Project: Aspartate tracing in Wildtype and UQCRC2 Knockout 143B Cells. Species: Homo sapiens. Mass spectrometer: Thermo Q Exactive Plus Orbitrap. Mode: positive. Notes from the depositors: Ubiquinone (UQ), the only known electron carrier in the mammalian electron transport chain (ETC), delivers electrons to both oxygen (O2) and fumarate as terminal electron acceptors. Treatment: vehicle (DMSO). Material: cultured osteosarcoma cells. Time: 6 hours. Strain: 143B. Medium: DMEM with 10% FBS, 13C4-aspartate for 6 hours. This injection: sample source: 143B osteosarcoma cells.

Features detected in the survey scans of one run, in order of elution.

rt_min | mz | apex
7.39 | 171.070 | 3.6e4
7.39 | 164.136 | 3.4e4
7.41 | 125.038 | 1.4e5
7.41 | 163.075 | 8.9e4
7.41 | 213.112 | 4.1e4
7.41 | 243.108 | 3.7e4
7.41 | 227.102 | 3.6e4
7.43 | 234.185 | 4.9e4
7.43 | 124.024 | 4.3e4
7.43 | 224.112 | 3.5e4
7.46 | 229.170 | 9.2e4
7.46 | 279.118 | 5.6e4
7.46 | 244.189 | 5.4e4
7.46 | 141.983 | 4.7e4
7.46 | 196.118 | 3.8e4
7.46 | 137.025 | 3.7e4
7.46 | 284.331 | 3.4e4
7.46 | 198.983 | 3.3e4
7.46 | 185.117 | 3.1e4
7.48 | 139.988 | 1.3e5
7.48 | 194.102 | 5.4e4
7.48 | 186.149 | 5.2e4
7.48 | 304.175 | 4.0e4
7.48 | 165.051 | 3.9e4
7.48 | 158.190 | 3.5e4
7.51 | 203.102 | 1.6e5
7.51 | 344.091 | 9.4e4
7.51 | 144.927 | 5.7e4
7.51 | 186.076 | 5.0e4
7.51 | 223.096 | 3.7e4
7.51 | 140.070 | 3.2e4
7.53 | 128.954 | 1.2e5
7.53 | 203.052 | 1.0e5
7.53 | 429.207 | 5.1e4
7.53 | 177.001 | 4.6e4
7.53 | 332.185 | 4.1e4
7.53 | 206.154 | 3.1e4
7.53 | 163.123 | 2.9e4
7.56 | 269.039 | 1.5e5
7.56 | 204.087 | 1.2e5
7.56 | 88.073 | 7.5e4
7.56 | 422.105 | 7.1e4
7.56 | 300.165 | 6.7e4
7.56 | 686.200 | 5.0e4
7.56 | 282.279 | 4.5e4
7.56 | 222.097 | 3.9e4
7.56 | 155.019 | 3.3e4
7.56 | 137.060 | 3.2e4
7.56 | 153.102 | 3.2e4
7.56 | 432.280 | 3.1e4
7.56 | 235.117 | 2.8e4
7.56 | 261.121 | 2.5e4
7.56 | 231.134 | 2.4e4
7.58 | 406.131 | 2.5e5
7.58 | 293.063 | 7.7e4
7.58 | 289.049 | 7.2e4
7.58 | 212.081 | 6.1e4
7.58 | 384.149 | 5.0e4
7.58 | 168.077 | 4.9e4
7.58 | 267.195 | 4.6e4
7.58 | 617.219 | 4.0e4
7.58 | 291.021 | 4.0e4
7.58 | 312.362 | 3.6e4
7.58 | 135.117 | 3.5e4
7.58 | 122.071 | 3.2e4
7.58 | 206.139 | 3.1e4
7.58 | 220.169 | 2.9e4
7.58 | 111.081 | 2.4e4
7.60 | 173.021 | 4.4e4
7.60 | 488.177 | 4.1e4
7.60 | 252.144 | 3.2e4
7.60 | 198.149 | 3.1e4
7.63 | 243.185 | 2.5e5
7.63 | 183.185 | 1.8e5
7.63 | 138.055 | 6.8e4
7.63 | 143.118 | 4.9e4
7.63 | 141.051 | 4.6e4
7.63 | 420.331 | 4.0e4
7.63 | 304.175 | 3.3e4
7.63 | 99.092 | 2.9e4
7.65 | 277.089 | 2.6e5
7.65 | 157.988 | 1.2e5
7.65 | 237.163 | 9.8e4
7.65 | 260.193 | 5.1e4
7.65 | 185.082 | 3.8e4
7.65 | 165.091 | 3.3e4
7.65 | 82.066 | 2.8e4
7.68 | 122.006 | 6.5e4
7.68 | 177.112 | 6.0e4
7.68 | 399.250 | 4.4e4
7.68 | 182.118 | 4.1e4
7.68 | 230.106 | 3.2e4
7.68 | 213.185 | 3.1e4
7.68 | 162.091 | 3.0e4
7.68 | 155.070 | 2.6e4
7.70 | 164.067 | 1.0e5
7.70 | 137.096 | 4.6e4
7.70 | 335.279 | 3.8e4
7.70 | 245.048 | 3.5e4
7.70 | 198.112 | 3.2e4
7.70 | 192.175 | 2.7e4
7.73 | 275.091 | 1.2e5
7.73 | 322.106 | 6.1e4
7.73 | 84.012 | 5.3e4
7.73 | 143.045 | 4.1e4
7.73 | 173.081 | 3.2e4
7.73 | 184.133 | 3.0e4
7.75 | 260.171 | 9.5e4
7.75 | 246.082 | 7.6e4
7.75 | 388.253 | 4.7e4
7.75 | 97.040 | 4.0e4
7.75 | 93.070 | 3.9e4
7.75 | 332.185 | 3.9e4
7.75 | 109.065 | 3.7e4
7.75 | 304.190 | 2.9e4
7.75 | 251.185 | 2.8e4
7.75 | 220.206 | 2.6e4
7.77 | 124.041 | 1.2e5
7.77 | 74.099 | 6.5e4
7.77 | 83.015 | 3.8e4
7.77 | 166.097 | 3.2e4
7.77 | 283.190 | 2.7e4
7.80 | 174.957 | 7.4e4
7.80 | 134.081 | 7.0e4
7.80 | 171.157 | 5.0e4
7.80 | 203.007 | 4.2e4
7.80 | 101.071 | 3.5e4
7.80 | 74.100 | 3.4e4
7.80 | 429.278 | 3.1e4
7.80 | 282.154 | 2.7e4
7.80 | 537.165 | 2.5e4
7.82 | 247.140 | 1.2e5
7.82 | 114.055 | 1.2e5
7.82 | 196.073 | 8.0e4
7.82 | 88.073 | 7.4e4
7.82 | 80.948 | 6.2e4
7.82 | 143.003 | 5.1e4
7.82 | 292.035 | 4.4e4
7.82 | 274.216 | 3.6e4
7.82 | 199.170 | 3.5e4
7.82 | 185.128 | 3.3e4
7.82 | 215.128 | 3.1e4
7.85 | 141.006 | 9.8e4
7.85 | 161.092 | 6.0e4
7.85 | 241.032 | 5.8e4
7.85 | 187.108 | 5.4e4
7.85 | 401.214 | 4.9e4
7.85 | 256.175 | 4.4e4
7.87 | 349.117 | 2.7e5
7.87 | 275.135 | 2.2e5
7.87 | 423.182 | 6.5e4
7.87 | 191.102 | 5.7e4
7.87 | 199.096 | 4.7e4
7.90 | 375.198 | 9.8e4
7.90 | 282.118 | 8.5e4
7.90 | 263.074 | 7.8e4
7.90 | 134.118 | 4.1e4
7.90 | 92.058 | 3.0e4
7.92 | 157.097 | 1.9e5
7.94 | 297.069 | 1.5e5
7.94 | 178.011 | 6.3e4
7.97 | 440.060 | 2.8e5
7.97 | 298.063 | 1.4e5
7.97 | 316.056 | 1.1e5
7.99 | 573.158 | 2.5e5
7.99 | 274.092 | 1.7e5
7.99 | 433.087 | 1.2e5
7.99 | 132.089 | 1.0e5
7.99 | 430.229 | 8.8e4
8.01 | 166.062 | 1.9e5
8.01 | 318.076 | 1.8e5
8.01 | 408.630 | 1.8e5
8.01 | 574.127 | 1.2e5
8.01 | 184.069 | 1.1e5
8.04 | 385.153 | 2.7e5
8.04 | 280.079 | 2.0e5
8.04 | 221.018 | 1.9e5
8.04 | 71.072 | 1.5e5
8.04 | 414.101 | 1.5e5
8.06 | 523.198 | 1.9e5
8.06 | 211.962 | 1.6e5
8.06 | 171.153 | 1.4e5
8.06 | 380.151 | 1.2e5
8.09 | 444.056 | 2.0e5
8.09 | 251.016 | 1.8e5
8.09 | 97.076 | 1.5e5
8.09 | 758.220 | 1.2e5
8.11 | 497.059 | 2.6e5
8.11 | 713.066 | 2.3e5
8.11 | 540.177 | 1.6e5
8.13 | 338.050 | 1.0e5
8.13 | 495.062 | 9.1e4
8.16 | 501.053 | 2.5e5
8.16 | 389.179 | 1.9e5
8.16 | 446.053 | 1.9e5
8.16 | 177.043 | 1.8e5
8.16 | 355.111 | 1.5e5
8.16 | 133.084 | 1.4e5
8.16 | 173.040 | 1.3e5
8.18 | 316.055 | 2.5e5
8.18 | 711.068 | 2.2e5
8.18 | 335.094 | 1.9e5
8.18 | 717.059 | 1.9e5
8.18 | 715.062 | 1.9e5
8.18 | 246.087 | 1.5e5
8.18 | 114.055 | 1.4e5
8.18 | 101.108 | 1.3e5
8.18 | 446.158 | 1.1e5
8.18 | 116.071 | 1.0e5
8.18 | 132.087 | 9.8e4
8.18 | 119.090 | 7.4e4
8.21 | 87.092 | 7.3e4
8.23 | 179.040 | 1.2e5
8.25 | 212.084 | 2.4e5
8.25 | 136.062 | 1.9e5
8.25 | 194.077 | 1.3e5
8.28 | 73.790 | 2.1e5
8.28 | 564.049 | 9.4e4
8.28 | 141.006 | 8.3e4
8.28 | 161.096 | 7.2e4
8.28 | 120.081 | 5.8e4
8.30 | 381.145 | 1.3e5
8.30 | 271.143 | 8.2e4
8.30 | 178.123 | 7.8e4
8.30 | 157.074 | 7.6e4
8.30 | 759.220 | 7.5e4
8.30 | 200.201 | 7.1e4
8.30 | 277.199 | 6.2e4
8.30 | 279.232 | 5.6e4
8.33 | 237.163 | 1.1e5
8.33 | 124.076 | 8.9e4
8.33 | 115.095 | 7.9e4
8.33 | 129.069 | 7.9e4
8.33 | 186.106 | 7.8e4
8.33 | 241.154 | 7.3e4
8.33 | 169.086 | 7.0e4
8.33 | 107.086 | 6.0e4
8.35 | 191.040 | 2.2e5
8.35 | 428.036 | 1.7e5
8.35 | 179.091 | 1.5e5
8.35 | 117.102 | 1.5e5
8.35 | 832.153 | 1.2e5
8.35 | 192.039 | 1.2e5
8.35 | 331.111 | 1.0e5
8.35 | 175.096 | 8.6e4
8.35 | 155.106 | 7.1e4
8.37 | 130.001 | 2.4e5
8.37 | 337.096 | 1.5e5
8.37 | 351.060 | 1.4e5
8.37 | 113.060 | 1.1e5
8.37 | 73.029 | 9.3e4
8.40 | 172.169 | 1.5e5
8.40 | 202.180 | 1.1e5
8.40 | 107.049 | 1.1e5
8.40 | 371.046 | 9.5e4
8.40 | 350.062 | 8.8e4
8.42 | 210.072 | 2.8e5
8.42 | 349.065 | 2.7e5
8.42 | 461.183 | 2.4e5
8.42 | 272.171 | 1.8e5
8.42 | 172.079 | 1.2e5
8.42 | 495.134 | 1.0e5
8.42 | 88.112 | 9.7e4
8.42 | 171.100 | 8.6e4
8.42 | 116.107 | 8.3e4
8.42 | 85.052 | 7.7e4
8.42 | 128.107 | 7.3e4
8.42 | 139.050 | 6.4e4
8.44 | 244.165 | 1.8e5
8.44 | 224.128 | 1.7e5
8.44 | 107.061 | 1.2e5
8.44 | 358.065 | 1.2e5
8.44 | 168.138 | 9.2e4
8.44 | 283.175 | 9.1e4
8.47 | 156.138 | 1.1e5
8.47 | 278.124 | 9.6e4
8.47 | 136.076 | 7.7e4
8.49 | 147.090 | 2.8e5
8.49 | 240.143 | 1.2e5
8.49 | 132.089 | 1.2e5
8.49 | 244.022 | 1.1e5
8.49 | 124.076 | 8.1e4
8.52 | 365.105 | 2.6e5
8.52 | 293.145 | 2.4e5
8.52 | 85.042 | 2.2e5
8.52 | 146.093 | 2.2e5
8.52 | 328.010 | 1.8e5
8.52 | 95.013 | 1.7e5
8.52 | 440.129 | 1.5e5
8.52 | 93.045 | 1.4e5
8.52 | 419.074 | 1.3e5
8.52 | 112.087 | 1.2e5
8.52 | 150.084 | 1.1e5
8.52 | 188.129 | 1.1e5
8.52 | 381.079 | 1.1e5
8.52 | 178.122 | 7.7e4
8.54 | 522.119 | 2.2e5
8.54 | 101.116 | 1.4e5
8.54 | 169.986 | 1.3e5
8.54 | 163.075 | 1.2e5
8.54 | 237.163 | 1.1e5
8.54 | 156.991 | 1.0e5
8.54 | 124.041 | 8.5e4
8.54 | 219.185 | 8.2e4
8.54 | 291.252 | 6.9e4
8.54 | 139.988 | 6.9e4
8.56 | 130.100 | 1.6e5
8.56 | 115.964 | 1.1e5
8.56 | 187.096 | 1.1e5
8.56 | 272.091 | 9.9e4
8.56 | 84.038 | 8.8e4
8.56 | 172.112 | 8.4e4
8.56 | 128.071 | 8.0e4
8.56 | 81.070 | 7.4e4
8.56 | 191.164 | 6.8e4
8.56 | 76.076 | 6.1e4
8.59 | 108.012 | 1.5e5
8.59 | 773.074 | 1.3e5
8.59 | 212.084 | 1.1e5
8.59 | 148.004 | 1.1e5
8.59 | 97.076 | 1.1e5
8.59 | 349.117 | 9.1e4
8.59 | 284.170 | 8.7e4
8.59 | 127.087 | 8.2e4
8.59 | 193.122 | 6.9e4
8.61 | 95.086 | 1.3e5
8.61 | 251.036 | 9.8e4
8.61 | 119.090 | 8.8e4
8.61 | 146.081 | 8.7e4
8.61 | 455.074 | 8.1e4
8.61 | 136.112 | 8.1e4
8.61 | 139.050 | 7.8e4
8.61 | 277.200 | 7.7e4
8.64 | 134.045 | 1.5e5
8.64 | 417.376 | 1.5e5
8.64 | 683.133 | 1.3e5
8.64 | 251.069 | 1.2e5
8.64 | 205.086 | 1.2e5
8.64 | 610.183 | 1.1e5
8.64 | 144.065 | 1.1e5
8.64 | 212.053 | 9.4e4
8.64 | 279.231 | 8.6e4
8.64 | 189.018 | 8.4e4
8.64 | 101.108 | 4.6e4
8.66 | 519.178 | 2.1e5
8.66 | 333.176 | 1.5e5
8.66 | 227.114 | 9.8e4
8.66 | 164.067 | 8.6e4
8.66 | 125.038 | 7.5e4
8.66 | 164.107 | 7.3e4
8.68 | 615.173 | 2.8e5
8.68 | 215.158 | 1.1e5
8.71 | 168.123 | 1.0e5
8.71 | 77.022 | 9.6e4
8.73 | 162.022 | 2.7e5
8.73 | 131.070 | 8.9e4
8.78 | 291.064 | 2.5e5
8.78 | 87.100 | 2.3e5
8.80 | 171.153 | 1.6e5
8.80 | 139.123 | 1.5e5
8.83 | 198.088 | 2.1e5
8.85 | 232.169 | 1.7e5
8.85 | 166.027 | 1.3e5
8.87 | 140.011 | 2.7e5
8.87 | 150.027 | 1.3e5
8.90 | 156.042 | 2.9e5
8.90 | 91.784 | 2.3e5
8.94 | 171.076 | 1.6e5
8.94 | 131.047 | 1.4e5
8.97 | 76.040 | 1.6e5
8.99 | 132.054 | 1.6e5
8.99 | 120.102 | 1.2e5
9.01 | 353.095 | 2.9e5
9.01 | 149.057 | 2.7e5
9.01 | 286.590 | 2.5e5
9.01 | 263.049 | 2.4e5
9.01 | 70.066 | 2.2e5
9.01 | 118.061 | 1.8e5
9.01 | 85.029 | 1.7e5
9.01 | 79.042 | 1.2e5
9.01 | 536.163 | 9.7e4
9.04 | 387.045 | 2.0e5
9.04 | 148.072 | 1.4e5
9.04 | 250.093 | 1.2e5
9.04 | 284.032 | 9.7e4
9.04 | 470.143 | 9.5e4
9.06 | 116.071 | 2.8e5
9.06 | 317.082 | 2.5e5
9.06 | 132.057 | 2.0e5
9.06 | 80.050 | 1.5e5
9.06 | 184.103 | 1.5e5
9.06 | 81.045 | 1.2e5
9.06 | 141.066 | 1.1e5
9.09 | 198.085 | 2.1e5
9.09 | 114.055 | 1.7e5
9.09 | 337.017 | 1.5e5
9.09 | 346.047 | 1.4e5
9.09 | 285.119 | 1.0e5
9.09 | 133.097 | 8.4e4
9.09 | 164.128 | 8.1e4
